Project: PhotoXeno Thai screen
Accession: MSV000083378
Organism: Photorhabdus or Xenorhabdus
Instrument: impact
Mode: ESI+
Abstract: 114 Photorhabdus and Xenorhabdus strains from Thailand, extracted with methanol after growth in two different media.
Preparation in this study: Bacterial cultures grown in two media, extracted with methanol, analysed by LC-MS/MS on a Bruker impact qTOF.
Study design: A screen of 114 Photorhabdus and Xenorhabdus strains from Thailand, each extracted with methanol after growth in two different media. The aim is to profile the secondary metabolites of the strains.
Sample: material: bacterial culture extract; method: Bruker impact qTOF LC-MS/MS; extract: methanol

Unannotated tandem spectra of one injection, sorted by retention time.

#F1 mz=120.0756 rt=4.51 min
masses = np.array([95.048,102.046,103.053,104.056,105.044,106.048,118.065])
heights = np.array([0.09,0.13,1.00,0.12,0.27,0.02,0.03])

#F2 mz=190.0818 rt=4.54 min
masses = np.array([103.053,104.056,115.052,117.069,120.080,121.082,130.064,131.048,143.073,144.080,145.081,155.059,164.107,172.074])
heights = np.array([0.47,0.07,0.06,0.09,1.00,0.08,0.05,0.05,0.12,0.65,0.08,0.05,0.05,0.05])

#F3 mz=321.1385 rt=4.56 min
masses = np.array([114.091,115.094,120.080,125.022,130.008,131.048,142.086,148.019,185.165,213.161,229.085,230.197,272.128,315.251])
heights = np.array([1.00,0.07,0.11,0.13,0.12,0.07,0.34,0.11,0.12,0.08,0.05,0.05,0.10,0.14])

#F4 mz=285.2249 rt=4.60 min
masses = np.array([114.091,120.080,121.083,142.086,144.080,162.091,166.086,167.090,190.086,199.180,208.096,213.169,227.175,230.197])
heights = np.array([0.34,1.00,0.09,0.17,0.13,0.32,0.53,0.06,0.04,0.06,0.16,0.07,0.06,0.23])

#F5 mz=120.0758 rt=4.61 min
masses = np.array([95.048,102.044,103.053,104.056,105.043,117.907,118.064,120.079])
heights = np.array([0.12,0.11,1.00,0.15,0.11,0.02,0.08,0.25])

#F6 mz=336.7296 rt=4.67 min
masses = np.array([114.090,116.105,130.121,142.086,143.090,169.133,185.138,202.167,217.137,245.132,298.224,315.250,316.253,336.733])
heights = np.array([0.92,0.07,0.07,0.73,0.07,0.15,0.09,0.13,0.44,0.47,0.10,1.00,0.17,0.19])

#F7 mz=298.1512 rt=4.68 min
masses = np.array([104.051,114.091,118.068,121.075,122.078,135.091,136.098,142.086,144.080,163.086,164.090,181.097,182.100,298.155])
heights = np.array([0.03,0.14,0.06,1.00,0.09,0.11,0.03,0.04,0.06,0.59,0.08,0.80,0.08,0.08])

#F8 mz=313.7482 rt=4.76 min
masses = np.array([114.090,115.094,142.086,143.089,150.129,171.149,185.165,188.176,196.133,213.160,220.168,227.175,301.259,313.752])
heights = np.array([1.00,0.06,0.96,0.07,0.06,0.06,0.19,0.28,0.09,0.47,0.09,0.07,0.11,0.14])

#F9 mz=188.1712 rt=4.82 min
masses = np.array([100.038,115.053,117.057,117.068,118.063,118.940,120.080,122.083,132.044,135.090,137.107,144.080,163.088,164.107])
heights = np.array([0.26,0.31,0.24,0.24,0.27,0.21,0.36,0.45,0.24,0.27,1.00,0.80,0.33,0.33])

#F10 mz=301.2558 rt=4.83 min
masses = np.array([103.053,104.052,110.070,114.090,115.094,120.080,128.106,131.128,142.086,213.171,217.136,227.186,230.197,244.213])
heights = np.array([0.05,0.03,0.08,1.00,0.07,0.16,0.03,0.04,0.14,0.03,0.03,0.04,0.04,0.03])

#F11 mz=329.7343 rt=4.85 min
masses = np.array([114.090,115.094,142.086,143.089,169.133,171.149,188.175,196.133,217.137,236.154,245.132,246.135,301.259,329.738])
heights = np.array([1.00,0.07,0.93,0.07,0.07,0.09,0.34,0.11,0.34,0.09,0.62,0.08,0.11,0.16])

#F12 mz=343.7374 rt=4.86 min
masses = np.array([100.111,104.052,114.090,142.085,158.100,169.134,196.133,203.121,217.137,220.147,230.198,245.132,329.265,343.742])
heights = np.array([0.15,0.13,1.00,0.88,0.08,0.10,0.08,0.10,0.28,0.16,0.11,0.42,0.16,0.10])

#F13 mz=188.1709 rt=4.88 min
masses = np.array([106.064,109.100,115.053,116.048,118.064,134.058,137.108,143.072,144.078,163.086,164.107,175.076,176.082,178.080])
heights = np.array([0.37,0.37,0.54,0.35,1.00,0.32,0.40,0.51,0.34,0.76,0.75,0.39,0.65,0.39])

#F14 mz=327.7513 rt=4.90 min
masses = np.array([114.090,115.093,142.086,143.089,169.133,171.149,188.175,196.133,217.137,227.175,236.153,245.131,246.135,301.260])
heights = np.array([1.00,0.06,0.93,0.07,0.07,0.11,0.30,0.11,0.32,0.07,0.11,0.55,0.07,0.10])

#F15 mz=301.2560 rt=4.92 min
masses = np.array([95.085,100.111,101.114,110.070,114.094,126.090,128.106,144.081,146.082,156.101,230.198,237.139,283.144])
heights = np.array([0.03,1.00,0.06,0.12,0.03,0.04,0.18,0.02,0.02,0.06,0.05,0.05,0.05])

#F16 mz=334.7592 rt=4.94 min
masses = np.array([100.075,114.090,115.094,131.128,142.086,143.089,185.165,213.160,214.164,227.175,230.197,326.245,327.248,334.763])
heights = np.array([0.04,1.00,0.06,0.05,0.84,0.07,0.39,0.47,0.05,0.04,0.17,0.40,0.07,0.15])

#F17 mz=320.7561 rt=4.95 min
masses = np.array([100.111,114.090,115.093,142.086,143.089,157.137,171.149,188.176,196.133,199.180,227.175,228.178,301.260,320.760])
heights = np.array([0.08,1.00,0.06,0.96,0.08,0.06,0.06,0.28,0.08,0.17,0.49,0.06,0.11,0.11])

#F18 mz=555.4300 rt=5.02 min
masses = np.array([114.089,129.100,142.085,154.084,213.121,230.195,245.129,343.281,348.780,350.749,351.263,358.214,457.363,555.432])
heights = np.array([0.26,0.27,0.28,0.23,0.19,0.15,0.19,0.57,0.14,1.00,0.19,0.33,0.17,0.16])

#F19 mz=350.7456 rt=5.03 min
masses = np.array([104.052,114.090,142.086,158.100,169.133,213.169,217.137,230.197,245.132,246.135,326.255,343.281,344.284,350.749])
heights = np.array([0.05,0.69,0.60,0.05,0.10,0.08,0.38,0.14,0.40,0.05,0.07,1.00,0.18,0.19])

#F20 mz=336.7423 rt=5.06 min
masses = np.array([100.111,114.090,128.106,131.128,142.086,156.101,185.165,188.175,199.180,213.168,227.175,230.197,245.132,326.254])
heights = np.array([0.19,1.00,0.04,0.04,0.79,0.03,0.06,0.08,0.25,0.10,0.27,0.14,0.05,0.09])

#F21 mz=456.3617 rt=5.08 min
masses = np.array([114.090,129.101,134.026,142.085,199.181,213.166,227.177,230.196,326.254,340.259,341.768,342.269,343.279,456.365])
heights = np.array([1.00,0.06,0.16,0.79,0.09,0.07,0.09,0.13,0.11,0.10,0.15,0.08,0.41,0.73])

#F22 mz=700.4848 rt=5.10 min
masses = np.array([196.133,217.137,245.132,343.280,358.216,471.300,697.360,698.363,700.488])
heights = np.array([0.02,0.02,0.04,0.02,0.07,0.03,1.00,0.34,0.25])

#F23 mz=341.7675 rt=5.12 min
masses = np.array([100.111,114.090,115.094,131.129,142.086,143.089,185.165,199.180,213.168,227.175,230.197,326.254,340.259,341.771])
heights = np.array([0.05,1.00,0.06,0.05,0.80,0.06,0.07,0.31,0.11,0.38,0.16,0.10,0.37,0.13])

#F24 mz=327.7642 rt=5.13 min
masses = np.array([100.111,114.090,128.106,142.086,156.101,171.149,188.176,199.180,210.149,227.175,234.183,241.191,315.276,327.767])
heights = np.array([0.96,1.00,0.74,0.96,0.67,0.10,0.48,0.30,0.17,0.54,0.10,0.20,0.13,0.24])

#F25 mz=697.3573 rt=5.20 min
masses = np.array([100.111,173.129,196.134,201.126,245.127,263.141,341.773,343.281,357.107,358.214,471.299,563.885,580.918,697.360])
heights = np.array([0.04,0.04,0.03,0.05,0.03,0.05,0.03,0.03,0.03,0.04,0.05,0.03,0.03,1.00])

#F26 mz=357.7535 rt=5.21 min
masses = np.array([100.111,101.114,114.090,118.068,128.106,142.086,156.101,213.170,217.137,230.197,231.153,245.132,343.281,357.757])
heights = np.array([1.00,0.07,0.45,0.09,0.14,0.38,0.12,0.05,0.22,0.11,0.06,0.27,0.24,0.18])

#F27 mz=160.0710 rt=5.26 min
masses = np.array([103.050,115.053,116.975,117.056,118.065,119.066,129.040,130.065,132.043,132.902,144.082,149.002,155.059,155.107])
heights = np.array([0.13,0.22,0.10,0.72,1.00,0.12,0.09,0.28,0.10,0.12,0.31,0.11,0.17,0.13])

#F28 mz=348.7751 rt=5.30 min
masses = np.array([100.111,114.090,128.106,142.086,156.101,199.180,213.170,227.175,230.197,241.191,340.261,343.281,344.284,348.778])
heights = np.array([1.00,0.57,0.44,0.44,0.33,0.33,0.10,0.29,0.16,0.08,0.17,0.63,0.11,0.16])

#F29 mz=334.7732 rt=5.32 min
masses = np.array([100.111,101.114,114.090,128.106,142.086,156.101,157.105,188.176,199.180,224.164,227.175,241.191,315.275,334.775])
heights = np.array([1.00,0.06,0.16,0.63,0.13,0.55,0.05,0.20,0.13,0.06,0.12,0.23,0.08,0.13])

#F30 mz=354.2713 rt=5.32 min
masses = np.array([100.111,104.052,114.090,115.094,128.106,142.086,143.089,158.100,169.133,217.137,227.184,244.213,245.132,343.281])
heights = np.array([0.29,0.06,1.00,0.07,0.10,0.45,0.04,0.06,0.08,0.16,0.04,0.05,0.14,0.08])

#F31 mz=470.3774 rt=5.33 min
masses = np.array([100.111,104.052,114.090,128.106,129.102,142.084,156.101,343.281,348.780,349.279,357.297,378.283,385.293,470.381])
heights = np.array([0.50,0.20,0.88,0.44,0.50,0.64,0.35,0.21,0.39,0.20,0.49,0.21,0.27,1.00])

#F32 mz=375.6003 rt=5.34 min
masses = np.array([100.111,104.052,118.068,129.102,142.085,156.102,249.109,334.775,335.277,357.297,369.935,370.270,372.274,373.742])
heights = np.array([1.00,0.20,0.64,0.35,0.25,0.19,0.18,0.68,0.39,0.49,0.26,0.17,0.56,0.83])

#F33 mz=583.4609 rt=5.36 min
masses = np.array([114.090,129.100,142.086,144.079,227.175,257.199,258.134,340.261,354.273,375.939,470.383,555.889,563.402,583.462])
heights = np.array([0.55,0.26,0.37,0.18,0.27,0.14,0.14,0.24,0.18,0.14,0.12,0.18,0.16,1.00])

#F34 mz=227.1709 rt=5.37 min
masses = np.array([103.053,104.057,105.043,115.053,129.102,141.067,153.071,165.070,166.076,167.082,179.085,181.100,193.103,205.134])
heights = np.array([1.00,0.12,0.07,0.14,0.33,0.07,0.07,0.18,0.35,0.10,0.12,0.27,0.11,0.09])

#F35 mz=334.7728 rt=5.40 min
masses = np.array([100.111,114.090,128.106,142.086,156.101,185.165,199.180,202.191,210.149,227.175,234.183,241.191,315.275,334.775])
heights = np.array([1.00,0.67,0.68,0.63,0.61,0.09,0.23,0.42,0.14,0.32,0.10,0.27,0.09,0.21])

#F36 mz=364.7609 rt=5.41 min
masses = np.array([100.111,101.114,114.090,128.106,142.086,156.101,217.137,230.197,231.152,245.132,259.147,357.297,358.300,364.764])
heights = np.array([1.00,0.06,0.13,0.16,0.11,0.12,0.05,0.05,0.06,0.08,0.05,0.27,0.05,0.09])

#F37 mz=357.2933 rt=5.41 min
masses = np.array([100.111,104.052,114.090,118.068,120.080,128.106,129.102,142.086,156.102,169.134,217.136,245.131,343.281,357.297])
heights = np.array([0.88,0.08,1.00,0.08,0.09,0.30,0.09,0.36,0.10,0.15,0.15,0.10,0.19,0.21])

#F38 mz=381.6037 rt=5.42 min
masses = np.array([100.111,129.102,142.086,306.209,354.271,354.938,360.274,360.942,369.928,370.262,375.936,376.270,377.937,379.770])
heights = np.array([1.00,0.39,0.11,0.18,0.52,0.12,0.42,0.12,0.17,0.12,0.66,0.32,0.12,0.33])

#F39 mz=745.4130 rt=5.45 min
masses = np.array([100.111,129.102,133.086,364.763,365.267,365.769,553.921,564.898,565.395,565.900,571.909,572.409,741.385,745.417])
heights = np.array([0.03,0.07,0.04,0.12,0.08,0.03,0.04,0.04,0.04,0.03,0.07,0.05,0.04,1.00])

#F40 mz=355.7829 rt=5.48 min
masses = np.array([100.111,101.114,114.091,128.106,129.109,156.101,199.180,213.171,227.175,230.197,241.191,340.270,354.275,355.786])
heights = np.array([1.00,0.06,0.05,0.46,0.04,0.33,0.16,0.05,0.11,0.08,0.07,0.05,0.14,0.09])

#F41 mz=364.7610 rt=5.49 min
masses = np.array([100.111,101.114,114.090,118.068,128.106,142.086,156.102,217.137,231.152,245.132,259.147,343.281,357.297,364.764])
heights = np.array([1.00,0.07,0.25,0.07,0.15,0.22,0.12,0.08,0.07,0.11,0.06,0.14,0.23,0.12])

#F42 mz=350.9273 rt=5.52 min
masses = np.array([100.111,114.091,128.106,142.086,156.101,199.180,213.170,213.196,227.175,230.197,241.191,244.213,340.263,343.281])
heights = np.array([1.00,0.08,0.25,0.09,0.30,0.27,0.03,0.04,0.23,0.08,0.10,0.03,0.09,0.07])

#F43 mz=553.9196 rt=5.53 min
masses = np.array([129.102,133.085,257.197,310.273,341.782,355.785,356.287,364.945,365.278,369.952,385.292,545.411,546.916,553.923])
heights = np.array([0.07,0.02,0.04,0.02,0.02,0.11,0.06,0.06,0.03,0.03,0.06,0.02,0.03,1.00])

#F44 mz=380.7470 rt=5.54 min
masses = np.array([100.111,114.090,118.068,128.106,142.086,156.102,199.181,227.175,340.259,341.783,342.285,357.297,375.254,380.751])
heights = np.array([1.00,0.19,0.22,0.25,0.15,0.23,0.08,0.14,0.08,0.33,0.13,0.15,0.13,0.09])

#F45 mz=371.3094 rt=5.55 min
masses = np.array([100.111,101.114,104.051,114.091,128.106,129.103,142.086,156.101,199.181,241.191,245.143,257.197,262.169,368.291])
heights = np.array([1.00,0.07,0.03,0.08,0.52,0.08,0.03,0.19,0.05,0.03,0.03,0.02,0.06,0.02])

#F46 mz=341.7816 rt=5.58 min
masses = np.array([100.111,101.114,114.090,128.106,142.086,156.101,185.165,199.180,202.191,224.164,227.175,241.191,329.291,341.783])
heights = np.array([1.00,0.06,0.06,0.62,0.05,0.56,0.05,0.11,0.27,0.10,0.09,0.23,0.09,0.16])

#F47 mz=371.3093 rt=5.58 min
masses = np.array([100.111,101.114,104.052,114.091,128.106,129.102,142.086,156.101,199.180,227.175,241.191,245.143,257.198,262.170])
heights = np.array([1.00,0.06,0.03,0.10,0.45,0.12,0.03,0.19,0.04,0.02,0.04,0.03,0.03,0.05])

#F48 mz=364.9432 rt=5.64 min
masses = np.array([100.111,114.091,128.106,129.102,142.085,156.101,169.134,217.137,244.213,245.132,357.297,358.215,358.300,364.946])
heights = np.array([1.00,0.12,0.17,0.24,0.21,0.23,0.12,0.27,0.10,0.13,0.56,0.20,0.10,0.38])

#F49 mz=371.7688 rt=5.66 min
masses = np.array([100.111,101.114,114.091,118.067,128.106,142.086,156.101,230.197,231.152,259.147,357.297,358.299,371.772])
heights = np.array([1.00,0.07,0.03,0.06,0.16,0.02,0.12,0.03,0.09,0.08,0.19,0.04,0.10])

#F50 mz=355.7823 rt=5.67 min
masses = np.array([100.111,101.114,114.090,115.094,128.106,129.109,131.128,142.086,156.102,199.180,227.180,241.191,244.213,354.277])
heights = np.array([1.00,0.06,0.38,0.02,0.38,0.03,0.03,0.15,0.15,0.08,0.05,0.04,0.07,0.04])

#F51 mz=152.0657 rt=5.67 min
masses = np.array([95.049,96.043,102.046,103.052,105.043,109.053,113.073,120.044,121.045,123.090,124.075,134.094,136.038,137.046])
heights = np.array([0.10,0.18,0.08,1.00,0.17,0.13,0.17,0.54,0.18,0.12,0.23,0.08,0.10,0.12])

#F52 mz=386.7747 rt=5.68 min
masses = np.array([95.085,100.111,114.091,128.106,129.102,142.086,156.101,231.152,257.197,259.148,362.942,368.946,384.276,386.777])
heights = np.array([0.06,1.00,0.07,0.12,0.35,0.10,0.11,0.08,0.09,0.07,0.07,0.06,0.11,0.09])

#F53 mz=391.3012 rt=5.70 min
masses = np.array([95.084,100.111,128.106,129.102,142.086,156.101,257.197,368.946,369.280,371.312,384.275,384.941,385.292,389.269])
heights = np.array([0.13,1.00,0.19,0.54,0.13,0.14,0.13,0.17,0.11,0.14,0.20,0.11,0.24,0.17])

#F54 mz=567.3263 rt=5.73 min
masses = np.array([104.051,129.101,226.217,257.197,362.793,385.292,385.791,554.903,555.402,555.900,563.909,564.410,564.911,565.411])
heights = np.array([0.04,0.14,0.06,0.05,0.05,0.07,0.02,0.03,0.02,0.02,1.00,0.97,0.36,0.11])

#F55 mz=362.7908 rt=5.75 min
masses = np.array([100.111,101.114,114.091,128.106,129.109,156.101,199.180,213.196,227.178,241.191,244.213,354.277,357.297,362.794])
heights = np.array([1.00,0.06,0.03,0.42,0.03,0.31,0.13,0.04,0.08,0.09,0.08,0.14,0.05,0.11])

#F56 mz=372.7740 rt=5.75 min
masses = np.array([100.111,101.114,104.052,114.090,118.068,128.106,129.102,142.086,156.101,231.152,244.213,259.147,357.297,358.300])
heights = np.array([1.00,0.07,0.05,0.09,0.04,0.16,0.06,0.08,0.12,0.08,0.05,0.08,0.19,0.04])

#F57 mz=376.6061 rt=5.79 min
masses = np.array([100.111,101.114,128.106,129.102,142.086,156.101,357.297,358.300,370.272,371.312,372.776,373.278,373.781,374.288])
heights = np.array([1.00,0.17,0.09,0.09,0.13,0.12,0.24,0.11,0.09,0.11,0.41,0.31,0.08,0.14])

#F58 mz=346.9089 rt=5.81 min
masses = np.array([100.111,101.114,128.106,156.101,171.153,185.164,202.191,213.196,224.165,241.191,248.199,255.207,329.290,340.277])
heights = np.array([1.00,0.06,0.17,0.29,0.02,0.03,0.20,0.07,0.07,0.17,0.05,0.02,0.06,0.02])

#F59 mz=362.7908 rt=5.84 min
masses = np.array([100.111,101.114,114.091,128.106,142.086,156.101,199.180,213.196,227.178,241.191,244.213,354.276,357.297,362.794])
heights = np.array([1.00,0.06,0.06,0.29,0.04,0.22,0.10,0.05,0.07,0.08,0.07,0.13,0.08,0.11])

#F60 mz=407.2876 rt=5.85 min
masses = np.array([100.111,114.090,129.101,142.086,169.134,217.137,245.132,255.170,343.281,358.216,359.220,370.290,385.292,407.290])
heights = np.array([0.22,0.75,0.11,1.00,0.13,0.57,0.57,0.10,0.30,0.79,0.17,0.27,0.11,0.48])

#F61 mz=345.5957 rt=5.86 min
masses = np.array([100.111,101.114,114.090,128.106,129.102,142.086,156.101,185.165,202.191,224.164,241.191,329.291,340.259,343.280])
heights = np.array([1.00,0.08,0.07,0.18,0.08,0.05,0.29,0.06,0.21,0.07,0.16,0.08,0.05,0.08])

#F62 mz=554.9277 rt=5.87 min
masses = np.array([129.101,257.197,312.289,370.289,385.293,385.793,386.294,441.834,490.882,513.386,545.925,546.422,546.922,554.930])
heights = np.array([0.08,0.03,0.02,0.01,0.06,0.02,0.01,0.01,0.01,0.01,0.02,0.02,0.01,1.00])

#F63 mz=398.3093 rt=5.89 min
masses = np.array([100.111,114.090,129.101,142.085,199.180,227.175,257.197,340.259,362.794,364.287,370.290,370.958,385.292,385.794])
heights = np.array([0.34,0.30,0.34,0.31,0.19,0.19,0.11,0.21,0.21,0.29,1.00,0.30,0.40,0.16])

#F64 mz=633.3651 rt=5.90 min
masses = np.array([129.101,131.070,133.085,134.089,177.112,365.951,370.291,370.958,385.294,547.919,548.425,554.929,555.433,555.935])
heights = np.array([0.14,0.10,1.00,0.11,0.31,0.14,0.90,0.17,0.15,0.19,0.19,0.92,0.49,0.20])

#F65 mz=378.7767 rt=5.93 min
masses = np.array([100.111,101.114,118.067,128.106,156.101,231.152,244.213,259.147,371.312,372.315,378.780])
heights = np.array([1.00,0.06,0.07,0.16,0.13,0.10,0.03,0.09,0.24,0.05,0.11])

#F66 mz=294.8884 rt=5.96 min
masses = np.array([95.084,101.106,104.052,109.100,123.116,129.101,130.086,147.113,257.197,266.203,275.207,276.192,282.196,290.208])
heights = np.array([0.17,0.10,0.47,0.13,0.06,1.00,0.12,0.16,0.25,0.13,0.18,0.06,0.06,0.07])

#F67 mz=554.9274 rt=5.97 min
masses = np.array([129.101,133.085,257.197,312.288,365.952,370.288,385.292,385.794,443.814,545.924,546.421,547.921,551.295,554.931])
heights = np.array([0.08,0.02,0.04,0.02,0.01,0.02,0.06,0.02,0.02,0.03,0.02,0.02,0.03,1.00])

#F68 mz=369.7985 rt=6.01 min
masses = np.array([100.111,101.114,128.106,156.101,213.196,241.191,244.213,368.290,369.801])
heights = np.array([1.00,0.06,0.16,0.13,0.06,0.07,0.03,0.08,0.07])

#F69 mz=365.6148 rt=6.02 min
masses = np.array([100.111,101.114,128.106,156.101,213.196,241.191,244.213,302.214])
heights = np.array([1.00,0.05,0.09,0.12,0.09,0.10,0.03,0.02])

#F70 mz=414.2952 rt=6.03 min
masses = np.array([100.111,114.090,128.106,140.070,142.086,144.081,156.101,217.137,245.131,292.236,343.281,358.216,359.218,414.298])
heights = np.array([0.42,0.72,0.31,0.36,0.90,0.18,0.41,0.72,0.77,0.17,0.44,1.00,0.18,0.84])

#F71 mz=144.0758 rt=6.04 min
masses = np.array([102.046,103.053,105.044,115.053,116.058,117.057,117.068,118.061,126.045,127.053,128.050,129.053,142.064,144.080])
heights = np.array([0.05,0.09,0.03,1.00,0.13,0.66,0.46,0.07,0.04,0.11,0.12,0.04,0.14,0.87])

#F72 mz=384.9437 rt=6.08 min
masses = np.array([95.084,104.052,109.100,129.102,142.086,189.123,257.197,300.877,340.258,370.932,376.779,378.944,379.278,384.947])
heights = np.array([0.03,0.08,0.02,0.13,0.03,0.05,0.03,0.04,0.03,0.02,0.04,0.13,0.10,1.00])

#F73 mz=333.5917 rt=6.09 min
masses = np.array([129.102,130.086,147.112,171.149,185.164,199.144,213.159,242.186,260.197,261.201,312.228,322.248,327.920,328.255])
heights = np.array([0.37,0.17,0.57,1.00,0.37,0.52,0.45,0.07,0.78,0.11,0.14,0.08,0.24,0.12])

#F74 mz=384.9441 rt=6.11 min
masses = np.array([102.066,104.052,129.102,133.085,189.123,257.197,300.877,340.259,378.285,378.944,379.277,380.944,381.278,384.947])
heights = np.array([0.04,0.09,0.16,0.04,0.04,0.05,0.04,0.04,0.04,0.13,0.12,0.12,0.06,1.00])

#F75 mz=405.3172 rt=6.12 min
masses = np.array([100.111,114.090,128.106,129.102,142.086,156.102,188.175,199.180,227.175,340.259,354.274,357.297,380.276,405.320])
heights = np.array([1.00,0.40,0.23,0.15,0.52,0.32,0.13,0.34,0.38,0.56,0.14,0.15,0.13,0.27])

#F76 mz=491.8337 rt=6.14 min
masses = np.array([129.101,133.085,155.069,177.112,185.129,213.162,256.201,275.171,284.197,355.272,385.291,388.256,434.833,491.836])
heights = np.array([0.27,0.66,0.10,0.26,0.45,0.12,0.13,0.18,0.25,0.11,0.09,0.17,0.12,1.00])

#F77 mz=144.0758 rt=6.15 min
masses = np.array([98.005,103.053,105.011,115.054,116.007,117.058,117.069,118.063,120.048,128.048,130.997,134.921,142.065,144.079])
heights = np.array([0.16,0.86,0.16,1.00,0.17,0.55,0.56,0.41,0.16,0.27,0.17,0.27,0.19,0.91])

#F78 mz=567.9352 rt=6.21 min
masses = np.array([129.102,133.085,177.112,257.197,338.305,378.962,379.296,385.292,385.792,441.835,558.933,559.431,559.928,567.938])
heights = np.array([0.07,0.08,0.03,0.03,0.02,0.06,0.03,0.05,0.02,0.01,0.02,0.02,0.01,1.00])

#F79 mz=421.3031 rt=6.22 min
masses = np.array([100.111,102.067,114.090,128.106,133.085,142.086,156.101,217.137,231.152,245.132,357.297,358.216,372.232,421.307])
heights = np.array([1.00,0.11,0.26,0.21,0.18,0.28,0.31,0.22,0.10,0.23,0.12,0.24,0.24,0.41])

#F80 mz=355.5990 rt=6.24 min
masses = np.array([95.084,100.111,129.069,129.102,131.117,157.065,193.101,199.179,210.127,230.186,311.157,340.154,341.158,349.933])
heights = np.array([0.20,0.85,0.49,0.54,0.36,0.22,0.30,0.20,0.29,0.38,0.21,1.00,0.20,0.21])

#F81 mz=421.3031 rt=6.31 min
masses = np.array([100.111,114.090,128.106,129.102,142.086,149.023,156.102,169.133,217.137,245.132,357.296,358.216,372.230,421.306])
heights = np.array([1.00,0.41,0.31,0.17,0.62,0.19,0.36,0.13,0.40,0.40,0.28,0.52,0.17,0.55])

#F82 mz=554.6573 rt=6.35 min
masses = np.array([129.102,133.085,146.025,160.042,177.112,221.138,342.267,374.289,412.329,412.831,413.308,428.832,429.338,434.831])
heights = np.array([0.13,1.00,0.15,0.15,0.47,0.15,0.20,0.21,0.24,0.19,0.15,0.50,0.14,0.20])

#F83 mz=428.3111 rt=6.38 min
masses = np.array([100.111,101.113,114.091,118.067,128.106,129.102,142.086,156.101,231.152,259.147,357.297,372.231,419.828,428.315])
heights = np.array([1.00,0.08,0.06,0.07,0.18,0.17,0.07,0.19,0.10,0.10,0.09,0.17,0.08,0.28])

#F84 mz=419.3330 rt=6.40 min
masses = np.array([100.111,101.114,128.106,129.102,144.065,156.101,199.180,224.164,227.175,241.191,340.260,354.275,371.313,419.335])
heights = np.array([1.00,0.07,0.19,0.08,0.13,0.21,0.23,0.07,0.22,0.11,0.06,0.14,0.21,0.55])

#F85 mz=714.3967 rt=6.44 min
masses = np.array([102.065,124.080,131.069,133.085,134.088,155.098,177.112,199.125,221.138,243.152,265.166,444.820,445.322,714.401])
heights = np.array([0.20,0.20,0.12,1.00,0.14,0.25,0.63,0.15,0.28,0.09,0.11,0.31,0.09,0.30])

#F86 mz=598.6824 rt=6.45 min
masses = np.array([133.085,177.112,221.137,320.149,428.315,428.818,429.323,437.809,444.819,445.321,445.823,458.817,465.828,588.886])
heights = np.array([1.00,0.58,0.16,0.24,0.40,0.18,0.15,0.19,0.69,0.43,0.17,0.22,0.14,0.12])

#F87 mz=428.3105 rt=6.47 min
masses = np.array([100.111,114.090,128.106,129.102,142.086,156.101,217.137,231.152,245.131,259.148,358.215,371.312,372.231,428.314])
heights = np.array([1.00,0.17,0.29,0.09,0.20,0.32,0.21,0.10,0.24,0.10,0.19,0.12,0.21,0.48])

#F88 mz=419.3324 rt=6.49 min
masses = np.array([100.111,101.114,114.090,128.106,156.101,199.180,213.195,227.175,241.191,354.275,355.278,357.297,368.290,419.336])
heights = np.array([1.00,0.07,0.06,0.31,0.36,0.14,0.05,0.11,0.08,0.29,0.06,0.12,0.05,0.17])

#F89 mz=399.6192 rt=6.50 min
masses = np.array([100.111,129.101,145.049,156.101,202.190,340.258,372.286,374.289,378.289,378.960,385.293,385.795,393.951,394.284])
heights = np.array([0.50,1.00,0.25,0.47,0.43,0.39,0.39,0.28,0.64,0.29,0.65,0.28,0.55,0.32])

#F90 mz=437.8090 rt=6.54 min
masses = np.array([100.111,118.068,128.106,129.101,147.112,156.101,231.153,257.197,275.207,312.290,426.836,427.337,435.322,435.841])
heights = np.array([0.52,0.10,0.09,0.39,0.09,0.12,0.07,0.12,0.11,0.10,0.16,0.11,0.15,1.00])

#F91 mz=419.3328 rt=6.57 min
masses = np.array([100.111,101.114,114.090,128.106,142.085,156.101,199.180,213.196,227.176,241.191,354.275,355.279,357.297,419.336])
heights = np.array([1.00,0.07,0.11,0.27,0.12,0.30,0.15,0.06,0.11,0.08,0.29,0.06,0.08,0.15])
